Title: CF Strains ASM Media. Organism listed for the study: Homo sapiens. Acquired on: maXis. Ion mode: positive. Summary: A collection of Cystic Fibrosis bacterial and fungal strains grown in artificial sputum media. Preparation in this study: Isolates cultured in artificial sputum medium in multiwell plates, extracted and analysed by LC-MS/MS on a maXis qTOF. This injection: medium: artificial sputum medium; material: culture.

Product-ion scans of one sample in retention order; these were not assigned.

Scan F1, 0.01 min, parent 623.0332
373.9733,20  393.9737,30  413.9805,27  415.9710,27  475.9954,32  477.9876,59  478.9779,20  540.0048,100  541.0081,20  623.0327,92

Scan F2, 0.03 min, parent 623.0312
329.9596,19  331.9525,19  393.9712,41  413.9731,19  455.9890,23  475.9918,25  477.9848,44  540.0049,88  558.0159,49  623.0267,100

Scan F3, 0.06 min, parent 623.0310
185.9555,18  289.9411,32  292.9224,18  395.9662,20  415.9748,39  457.9836,22  477.9861,54  540.0029,90  558.0162,35  623.0284,100

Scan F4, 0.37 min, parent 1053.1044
132.1030,7  133.1073,4  174.0517,5  175.0045,3  220.0420,5  922.0090,100  922.1060,11  923.0140,22  923.1573,3  923.9998,8

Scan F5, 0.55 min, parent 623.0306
373.9576,15  393.9742,25  413.9814,20  415.9700,14  455.9865,18  476.0003,19  477.9892,46  540.0042,60  558.0140,35  623.0322,100

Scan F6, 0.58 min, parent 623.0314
289.9433,18  351.9637,21  352.0279,17  393.9742,32  413.9744,25  457.9791,22  477.9922,31  540.0002,100  558.0168,34  623.0300,92

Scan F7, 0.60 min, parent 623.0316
191.9586,17  331.9522,18  393.9756,15  415.9659,21  455.9908,20  476.0004,26  477.9847,40  540.0048,77  558.0204,25  623.0286,100

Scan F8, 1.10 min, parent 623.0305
285.9472,18  290.9302,30  331.9571,38  415.9733,19  455.9835,28  475.9928,38  477.9851,34  540.0035,96  558.0090,35  623.0323,100

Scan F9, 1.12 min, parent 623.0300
290.9232,24  393.9715,44  413.9790,29  414.9758,19  415.9729,41  475.9897,37  477.9913,44  540.0048,68  558.0151,53  623.0337,100

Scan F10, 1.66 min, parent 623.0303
290.9270,13  393.9733,21  413.9755,22  415.9734,22  455.9835,20  475.9914,14  477.9920,36  540.0040,100  558.0194,28  623.0298,80

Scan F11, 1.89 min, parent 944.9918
75.1104,80  165.9299,47  435.3683,83  524.6115,63  654.8004,88  694.7317,58  762.8555,49  775.8013,50  780.8091,83  944.9966,100

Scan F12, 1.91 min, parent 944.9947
570.7495,16  633.6005,18  648.9080,16  713.9554,19  733.9962,17  748.9083,22  815.2582,20  843.7629,21  942.7516,17  944.9838,100

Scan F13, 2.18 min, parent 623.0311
274.9316,17  393.9680,38  415.9739,19  455.9824,16  475.9949,30  477.9833,48  540.0040,100  541.0220,24  558.0190,29  623.0310,69

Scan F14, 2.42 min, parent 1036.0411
115.0390,33  132.9882,12  223.0543,12  413.2672,14  526.5077,15  812.5652,12  943.2530,15  943.9927,100  944.9352,11  944.9973,11

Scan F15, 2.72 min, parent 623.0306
311.9472,18  393.9671,14  413.9797,20  455.9811,13  457.9880,11  475.9915,15  477.9846,18  540.0062,100  558.0200,20  623.0327,67

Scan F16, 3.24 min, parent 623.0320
331.9624,25  342.1715,22  393.9741,26  413.9738,28  455.9881,35  540.0052,100  540.0665,21  558.0173,44  602.0209,20  623.0312,87

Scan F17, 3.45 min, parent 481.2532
86.0996,15  120.0824,16  139.0358,27  139.0855,12  146.0893,11  217.0982,11  247.1602,12  252.1198,100  253.1232,23  254.0657,11

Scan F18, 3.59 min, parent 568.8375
98.0721,15  115.9612,15  141.1078,16  148.0663,15  213.0873,21  230.1146,100  231.1152,31  404.4565,14  468.2473,18  531.7018,14

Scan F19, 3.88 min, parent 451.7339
120.0824,36  156.0790,18  207.1096,15  212.1010,47  229.1547,100  309.1465,33  332.1226,23  350.1346,34  363.6639,16  413.3477,16

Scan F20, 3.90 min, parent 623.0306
287.9444,9  333.9464,12  393.9708,14  455.9824,14  457.9690,9  477.9862,34  540.0052,47  541.0033,12  558.0109,10  623.0312,100

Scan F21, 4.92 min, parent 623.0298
204.9745,21  290.9345,20  298.1993,18  413.9733,39  455.9869,29  475.9977,43  477.9881,30  540.0052,96  558.0156,56  623.0344,100

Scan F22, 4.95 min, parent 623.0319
269.9339,19  415.9660,21  455.9826,30  475.9976,38  477.9888,50  478.9835,21  540.0071,100  541.0090,28  558.0151,40  623.0317,69

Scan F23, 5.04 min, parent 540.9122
153.0034,41  200.9541,43  210.0672,25  352.9476,60  354.9438,55  355.9465,26  379.0298,54  380.0344,28  381.0316,100  540.9125,24

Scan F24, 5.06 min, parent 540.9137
153.0011,30  202.9515,24  210.0683,29  352.9461,71  354.9444,88  379.0330,89  380.0372,18  381.0323,100  382.0349,22  540.9133,45

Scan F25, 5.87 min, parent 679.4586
96.9219,8  138.0534,9  156.0715,8  183.1255,9  381.1087,8  422.0416,8  462.9724,9  506.8036,9  622.0306,8  679.4565,100

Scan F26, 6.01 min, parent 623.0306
289.9419,19  393.9718,22  413.9743,20  455.9802,46  457.9768,34  475.9928,26  477.9885,26  540.0027,87  558.0107,32  623.0328,100

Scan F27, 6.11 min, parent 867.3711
151.0101,5  299.1703,6  325.7209,5  435.7047,6  437.1945,8  453.1682,100  453.2364,7  454.1748,34  455.1710,19  456.1668,6

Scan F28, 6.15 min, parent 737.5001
162.0708,10  176.1457,12  184.0717,11  371.2086,9  437.1891,26  496.2403,11  499.0028,10  644.0056,13  645.2677,11  737.4993,100

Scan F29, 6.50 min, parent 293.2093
126.0415,15  168.1059,17  184.0766,100  185.0821,41  210.0962,14  252.2660,25  264.2673,16  282.2743,47  283.2827,28  285.8877,16

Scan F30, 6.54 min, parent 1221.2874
222.1199,11  264.2706,11  282.2797,100  283.2782,41  284.2866,13  300.2903,100  301.2906,23  605.1121,12  928.0149,15  1139.0232,11
